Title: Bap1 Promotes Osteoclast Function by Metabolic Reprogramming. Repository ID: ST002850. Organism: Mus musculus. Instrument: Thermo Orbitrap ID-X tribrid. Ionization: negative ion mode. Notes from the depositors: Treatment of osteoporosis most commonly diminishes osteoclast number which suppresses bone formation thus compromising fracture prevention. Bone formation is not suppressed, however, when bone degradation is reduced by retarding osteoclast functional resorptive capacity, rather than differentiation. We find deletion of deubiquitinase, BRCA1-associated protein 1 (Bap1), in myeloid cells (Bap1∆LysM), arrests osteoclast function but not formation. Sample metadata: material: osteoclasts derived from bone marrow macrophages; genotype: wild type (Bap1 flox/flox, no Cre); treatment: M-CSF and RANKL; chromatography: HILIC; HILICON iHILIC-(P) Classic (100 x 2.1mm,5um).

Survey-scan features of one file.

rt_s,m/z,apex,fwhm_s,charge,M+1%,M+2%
711,166.964,3.2e3,12,-,-,-
711,180.926,2.8e3,11,-,-,-
711,340.916,2.5e3,22,-,-,-
713,408.854,3.5e4,10,1,13,12
713,456.836,3.5e4,9,-,-,-
713,522.809,3.0e4,9,-,-,-
713,355.873,2.6e4,9,-,-,-
713,628.773,2.6e4,7,-,-,-
713,432.875,2.5e4,9,-,-,-
713,163.994,2.0e4,14,-,-,-
713,522.803,1.9e4,10,-,-,-
713,498.848,1.7e4,9,-,-,-
713,562.801,1.4e4,7,-,-,-
713,562.793,1.3e4,9,-,-,-
713,628.764,1.2e4,10,-,-,-
713,498.841,1.2e4,9,-,-,-
713,538.841,8.6e3,9,-,-,-
713,81.991,8.3e3,12,-,-,-
713,538.834,7.9e3,10,-,-,-
713,228.958,7.6e3,14,-,-,-
713,620.786,6.9e3,9,-,-,-
713,408.913,6.8e3,9,-,-,-
713,378.864,6.7e3,10,-,-,-
713,368.920,6.4e3,12,-,-,-
713,166.963,6.4e3,11,-,-,-
713,250.940,5.9e3,9,-,-,-
713,750.713,4.8e3,7,-,-,-
713,328.907,4.1e3,9,-,-,-
713,359.870,3.9e3,7,-,-,-
713,124.983,3.9e3,14,-,-,-
713,109.986,3.9e3,12,-,-,-
713,108.007,2.9e3,12,-,-,-
715,288.896,3.5e4,9,-,-,-
715,114.980,3.5e4,7,-,-,-
715,284.899,3.5e4,10,-,-,-
715,342.882,2.9e4,14,-,-,-
715,432.871,2.5e4,9,-,-,-
715,472.811,2.1e4,10,-,-,-
715,95.986,2.0e4,5,-,-,-
715,538.777,2.0e4,9,-,-,-
715,538.783,1.9e4,9,-,-,-
715,424.827,1.8e4,10,-,-,-
715,272.901,1.7e4,12,-,-,-
715,363.859,1.6e4,10,-,-,-
715,448.845,1.5e4,10,-,-,-
715,266.914,1.4e4,12,-,-,-
715,173.495,1.3e4,16,-,-,-
715,514.816,1.3e4,10,-,-,-
715,269.901,1.3e4,10,-,-,-
715,312.893,1.2e4,9,-,-,-
715,368.919,1.1e4,7,-,-,-
715,309.893,1.1e4,9,-,-,-
715,644.747,1.1e4,10,-,-,-
715,578.775,1.0e4,7,-,-,-
715,371.845,1.0e4,5,-,-,-
715,302.948,9.1e3,9,-,-,-
715,554.814,7.9e3,9,-,-,-
715,274.887,7.7e3,24,-,-,-
715,300.873,7.6e3,9,-,-,-
715,644.737,7.5e3,5,-,-,-
715,293.899,7.4e3,10,-,-,-
715,262.955,7.4e3,9,-,-,-
715,554.806,7.2e3,7,-,-,-
715,253.906,7.2e3,18,-,-,-
715,203.929,7.2e3,14,-,-,-
715,474.886,7.1e3,7,-,-,-
715,578.767,6.6e3,7,-,-,-
715,391.841,6.6e3,7,-,-,-
715,500.827,6.4e3,7,-,-,-
715,516.802,6.2e3,11,-,-,-
715,260.937,6.1e3,12,-,-,-
715,604.812,4.9e3,10,-,-,-
715,418.839,4.3e3,9,-,-,-
715,204.919,4.1e3,9,-,-,-
715,540.782,4.0e3,12,-,-,-
715,142.012,3.6e3,12,-,-,-
715,122.970,3.0e3,16,-,-,-
716,432.813,3.3e4,10,-,-,-
716,206.929,1.4e4,12,-,-,-
716,448.849,1.4e4,9,-,-,-
716,554.757,1.2e4,11,-,-,-
716,472.805,1.0e4,10,-,-,-
716,187.934,1.0e4,10,-,-,-
716,180.932,9.0e3,14,-,-,-
716,368.840,8.7e3,11,-,-,-
716,514.822,8.3e3,9,-,-,-
716,660.722,7.8e3,7,-,-,-
716,516.795,7.5e3,9,-,-,-
716,264.935,6.1e3,9,-,-,-
716,160.953,5.2e3,7,-,-,-
716,242.953,4.4e3,12,-,-,-
716,142.975,4.2e3,18,-,-,-
716,182.968,3.6e3,16,-,-,-
716,97.984,3.4e3,9,-,-,-
716,325.868,3.4e3,11,-,-,-
718,448.792,2.5e4,7,-,-,-
718,342.884,2.2e4,11,-,-,-
718,448.787,1.8e4,12,-,-,-
718,304.870,1.7e4,12,-,-,-
718,140.940,1.2e4,18,-,-,-
718,244.932,1.2e4,14,-,-,-
718,196.983,1.1e4,16,-,-,-
718,163.937,1.1e4,16,-,-,-
718,554.748,1.0e4,11,-,-,-
718,156.991,8.8e3,16,-,-,-
718,100.988,8.0e3,23,-,-,-
718,488.779,7.7e3,9,-,-,-
718,200.942,7.6e3,14,-,-,-
718,464.824,7.5e3,11,-,-,-
718,570.722,7.3e3,11,-,-,-
718,488.785,7.1e3,12,-,-,-
718,450.790,6.9e3,9,-,-,-
718,530.789,6.9e3,7,-,-,-
718,530.797,6.9e3,11,-,-,-
718,594.749,6.4e3,9,-,-,-
718,570.788,5.6e3,7,-,-,-
718,676.697,5.6e3,5,-,-,-
718,288.875,5.3e3,16,-,-,-
718,368.844,5.0e3,7,-,-,-
718,532.776,4.8e3,7,-,-,-
718,344.880,3.9e3,12,-,-,-
718,100.989,3.9e3,29,-,-,-
718,504.760,3.7e3,12,-,-,-
718,328.867,3.7e3,11,-,-,-
718,340.859,3.1e3,12,-,-,-
718,280.908,3.0e3,9,-,-,-
718,294.916,3.0e3,27,-,-,-
718,149.047,2.5e3,21,-,-,-
718,137.996,2.0e3,13,-,-,-
720,342.825,3.9e4,11,-,-,-
720,302.891,3.9e4,16,-,-,-
720,194.908,3.8e4,14,-,-,-
720,95.986,3.7e4,11,-,-,-
720,166.936,2.7e4,18,-,-,-
720,382.816,2.4e4,12,-,-,-
720,166.954,1.8e4,23,-,-,-
720,382.819,1.8e4,13,-,-,-
720,144.954,1.7e4,20,-,-,-
720,236.919,1.2e4,14,-,-,-
720,320.844,1.2e4,12,-,-,-
720,398.794,1.0e4,11,-,-,-
720,282.888,9.6e3,11,-,-,-
720,464.760,8.7e3,12,-,-,-
720,278.852,8.6e3,13,-,-,-
720,318.864,8.4e3,14,-,-,-
720,570.731,8.1e3,9,-,-,-
720,358.858,7.8e3,15,-,-,-
720,344.824,7.4e3,11,-,-,-
720,548.750,6.9e3,11,-,-,-
720,440.805,6.7e3,9,-,-,-
720,398.789,6.7e3,13,-,-,-
720,464.817,6.3e3,11,-,-,-
720,304.889,6.1e3,12,-,-,-
720,532.769,5.8e3,11,-,-,-
720,434.816,5.6e3,11,-,-,-
720,114.936,5.4e3,98,-,-,-
720,196.906,5.3e3,12,-,-,-
720,440.800,5.2e3,11,-,-,-
720,198.963,5.1e3,14,-,-,-
720,480.798,4.6e3,11,-,-,-
720,258.927,4.0e3,11,-,-,-
720,384.895,3.7e3,7,-,-,-
720,222.903,3.6e3,11,-,-,-
720,546.762,3.4e3,15,-,-,-
720,374.829,3.2e3,9,-,-,-
720,322.842,3.1e3,7,-,-,-
720,141.955,3.1e3,18,-,-,-
720,586.705,3.0e3,11,-,-,-
720,466.758,2.9e3,9,-,-,-
720,198.924,2.8e3,18,-,-,-
720,386.873,2.7e3,9,-,-,-
720,242.895,2.1e3,11,-,-,-
722,100.965,1.8e4,20,-,-,-
722,464.767,1.1e4,11,-,-,-
722,358.798,8.0e3,16,-,-,-
722,358.855,6.8e3,14,-,-,-
722,139.976,6.8e3,20,-,-,-
722,344.822,6.7e3,14,-,-,-
722,160.945,6.0e3,14,-,-,-
722,546.771,5.8e3,9,-,-,-
722,450.785,4.4e3,12,-,-,-
722,290.861,3.8e3,30,-,-,-
722,480.741,3.7e3,9,-,-,-
722,400.792,3.6e3,7,-,-,-
722,564.723,3.3e3,9,-,-,-
722,160.954,3.1e3,17,-,-,-
722,336.818,3.1e3,11,-,-,-
722,182.910,2.9e3,13,-,-,-
722,116.964,2.8e3,9,-,-,-
722,466.765,2.8e3,11,-,-,-
722,414.768,2.3e3,7,-,-,-
722,356.833,2.3e3,15,-,-,-
723,154.915,2.0e4,16,-,-,-
723,196.926,1.8e4,20,-,-,-
723,358.800,9.1e3,11,-,-,-
723,200.903,9.1e3,18,-,-,-
723,320.844,7.1e3,7,-,-,-
723,116.962,5.1e3,17,-,-,-
723,116.978,4.0e3,24,-,-,-
723,74.968,3.9e3,24,-,-,-
725,238.859,1.4e4,15,-,-,-
725,118.964,5.7e3,20,-,-,-
725,292.828,4.1e3,11,-,-,-
725,94.993,3.0e3,7,-,-,-
725,156.914,2.7e3,13,-,-,-
725,374.832,2.5e3,9,-,-,-
725,182.937,1.6e3,7,-,-,-
727,234.895,3.5e3,30,-,-,-
729,112.986,2.9e4,8,-,-,-
729,121.041,1.4e4,6,-,-,-
731,212.913,3.1e4,28,-,-,-
731,130.087,1.6e4,10,-,-,-
731,123.902,1.5e4,8,-,-,-
731,296.895,1.5e3,27,-,-,-
737,99.007,1.4e4,14,-,-,-
737,214.911,2.0e3,27,-,-,-
739,113.036,7.7e3,14,-,-,-
740,205.160,2.5e3,52,-,-,-
742,112.986,3.7e4,19,-,-,-
742,121.041,1.8e4,25,-,-,-
744,91.040,1.5e4,14,-,-,-
744,94.993,9.3e3,19,-,-,-
744,133.052,1.7e3,23,-,-,-
746,172.063,2.4e3,41,-,-,-
746,380.851,1.7e3,19,-,-,-
746,242.176,1.5e3,48,-,-,-
748,115.051,1.3e4,10,-,-,-
748,91.030,1.3e4,23,-,-,-
748,113.036,8.7e3,23,-,-,-
748,93.019,4.0e3,12,-,-,-
748,432.840,2.3e3,29,-,-,-
748,388.876,1.5e3,37,-,-,-
750,83.025,3.5e4,12,-,-,-
750,123.902,1.3e4,17,-,-,-
750,82.041,1.0e4,48,-,-,-
750,124.040,8.2e3,54,-,-,-
750,105.936,8.0e3,89,-,-,-
750,80.965,7.2e3,31,-,-,-
750,228.932,4.2e3,73,-,-,-
750,130.041,2.6e3,124,-,-,-
750,410.858,2.2e3,14,-,-,-
750,122.036,2.0e3,36,-,-,-
752,317.860,1.5e3,31,-,-,-
756,94.993,1.2e4,15,-,-,-
756,116.928,1.0e4,25,-,-,-
756,96.977,5.9e3,19,-,-,-
756,93.019,3.6e3,8,-,-,-
756,324.885,1.9e3,79,-,-,-
756,334.896,1.5e3,126,-,-,-
756,144.057,1.5e3,81,-,-,-
758,87.009,1.6e4,41,-,-,-
758,115.051,1.3e4,17,-,-,-
758,82.041,9.8e3,10,-,-,-
758,78.959,4.4e3,43,-,-,-
760,116.035,9.9e3,17,-,-,-
760,97.041,9.2e3,79,-,-,-
760,94.992,9.0e3,8,-,-,-
760,174.961,2.4e3,37,-,-,-
760,156.950,2.1e3,120,-,-,-
760,147.030,1.7e3,25,-,-,-
762,91.040,1.7e4,23,-,-,-
762,109.041,6.9e3,296,-,-,-
762,174.961,3.2e3,103,-,-,-
762,156.950,2.4e3,10,-,-,-
764,75.009,2.2e4,37,-,-,-
764,280.921,2.2e3,79,-,-,-
764,122.036,1.8e3,21,-,-,-
766,83.025,3.5e4,29,-,-,-
766,102.056,5.7e3,219,-,-,-
766,145.051,2.8e3,56,-,-,-
766,340.916,1.6e3,37,-,-,-
768,112.986,3.9e4,48,1,3,-
768,112.052,2.2e4,46,-,-,-
768,121.041,1.7e4,27,-,-,-
768,101.025,1.5e4,10,1,7,-
768,115.051,1.5e4,23,-,-,-
768,91.030,1.3e4,25,-,-,-
768,116.960,9.6e3,46,-,-,-
768,127.015,7.6e3,29,-,-,-
768,438.848,1.5e3,39,-,-,-
770,94.993,1.4e4,21,-,-,-
770,258.913,8.8e3,99,-,-,-
770,218.921,3.1e3,124,-,-,-
770,133.052,1.9e3,23,-,-,-
771,87.009,1.9e4,21,1,4,-
771,121.041,1.6e4,10,-,-,-
771,116.929,1.3e4,29,-,-,-
773,97.041,9.1e3,10,-,-,-
773,298.906,1.8e3,70,-,-,-
775,144.975,2.6e4,33,-,-,-
777,93.009,3.4e4,68,-,-,-
777,128.035,2.9e4,17,-,-,-
777,130.087,2.1e4,10,-,-,-
777,123.902,1.2e4,27,-,-,-
777,116.072,1.1e4,19,-,-,-
777,135.045,1.1e4,96,-,-,-
777,109.041,8.2e3,79,-,-,-
777,133.052,2.1e3,19,-,-,-
779,89.025,3.7e4,21,-,-,-
779,88.040,2.4e4,70,-,-,-
779,116.035,1.2e4,25,-,-,-
779,124.040,8.3e3,37,-,-,-
779,105.936,8.1e3,79,-,-,-
779,90.010,7.3e3,114,-,-,-
779,592.829,1.7e3,15,-,-,-
781,144.975,2.6e4,6,-,-,-
781,93.019,4.5e3,25,-,-,-
785,114.936,4.3e3,25,-,-,-
785,159.031,1.5e3,66,-,-,-
787,92.022,6.6e3,104,-,-,-
789,126.905,8.7e3,15,-,-,-
789,156.951,1.5e3,37,-,-,-
791,91.040,1.9e4,33,-,-,-
791,238.892,2.3e3,75,-,-,-
793,94.993,1.6e4,17,-,-,-
793,91.030,1.2e4,12,-,-,-
795,89.024,3.8e4,8,-,-,-
795,98.025,3.3e4,91,-,-,-
795,128.035,2.9e4,10,-,-,-
795,101.024,1.8e4,33,-,-,-
795,123.902,1.4e4,10,-,-,-
795,115.051,1.3e4,19,-,-,-
795,97.041,9.1e3,21,-,-,-
795,196.867,1.6e3,66,-,-,-
797,74.025,2.3e4,21,-,-,-
797,116.928,1.3e4,19,-,-,-
797,141.021,3.8e3,87,-,-,-
797,78.959,3.1e3,23,-,-,-
797,159.066,2.5e3,70,-,-,-
797,156.950,2.2e3,12,-,-,-
797,99.009,1.6e3,54,-,-,-
798,129.056,6.4e3,91,-,-,-
798,93.019,4.2e3,27,-,-,-
798,94.013,1.6e3,110,-,-,-
800,88.040,2.3e4,10,-,-,-
800,112.052,2.2e4,31,-,-,-
800,130.087,2.1e4,27,-,-,-
800,96.970,1.3e4,35,-,-,-
800,96.977,5.7e3,50,-,-,-
800,114.936,4.3e3,12,-,-,-
800,194.869,2.0e3,37,-,-,-
802,98.025,3.3e4,8,-,-,-
802,128.035,2.9e4,23,-,-,-
802,121.041,1.8e4,27,-,-,-
802,166.054,1.2e4,72,-,-,-
802,82.041,1.2e4,54,-,-,-
802,135.045,1.0e4,21,-,-,-
802,151.061,3.0e3,52,-,-,-
802,374.878,2.4e3,54,-,-,-
804,196.939,3.9e4,8,-,-,-
804,200.953,4.0e3,85,-,-,-
804,570.850,1.7e3,37,-,-,-
804,133.052,1.6e3,17,-,-,-
806,185.082,3.2e3,146,-,-,-
806,212.835,1.9e3,85,-,-,-
808,116.072,1.1e4,10,1,8,-
810,116.928,1.3e4,21,-,-,-
810,414.859,1.5e3,72,-,-,-
812,96.970,1.2e4,15,-,-,-
814,101.024,2.0e4,23,-,-,-
814,121.041,1.7e4,27,-,-,-
814,91.030,1.3e4,37,1,6,-
814,111.020,9.8e3,45,-,-,-
814,107.934,3.9e3,182,-,-,-
816,112.986,4.0e4,35,-,-,-
816,196.939,3.8e4,10,-,-,-
816,112.052,2.2e4,29,1,6,-
816,166.054,1.3e4,64,-,-,-
816,116.035,1.3e4,35,-,-,-
816,123.902,1.3e4,45,-,-,-
816,120.057,3.4e3,21,-,-,-
816,78.959,2.9e3,15,-,-,-
816,147.030,2.6e3,80,-,-,-
816,87.004,2.2e3,76,-,-,-
816,214.833,2.0e3,37,-,-,-
816,172.970,1.9e3,58,-,-,-
816,392.877,1.5e3,41,-,-,-
818,89.024,4.0e4,27,-,-,-
818,93.019,3.7e3,14,-,-,-
822,82.030,7.3e3,59,-,-,-
822,141.020,2.7e3,18,-,-,-
824,155.002,1.4e4,31,-,-,-
824,88.004,8.1e3,60,-,-,-
827,75.009,2.5e4,29,-,-,-
829,130.087,1.9e4,15,-,-,-
829,91.040,1.8e4,8,-,-,-
829,173.496,4.3e3,25,-,-,-
831,144.975,2.0e4,47,-,-,-
831,133.052,1.8e3,27,-,-,-
833,96.977,4.7e3,101,-,-,-
835,112.986,3.7e4,39,-,-,-
835,101.024,2.2e4,6,-,-,-
835,194.906,1.5e4,72,-,-,-
835,157.087,3.8e3,134,-,-,-
837,91.040,1.8e4,12,-,-,-
837,121.041,1.6e4,8,-,-,-
837,96.970,1.4e4,43,-,-,-
837,78.959,4.1e3,27,-,-,-
837,151.061,2.9e3,27,-,-,-
839,570.848,2.3e3,74,-,-,-
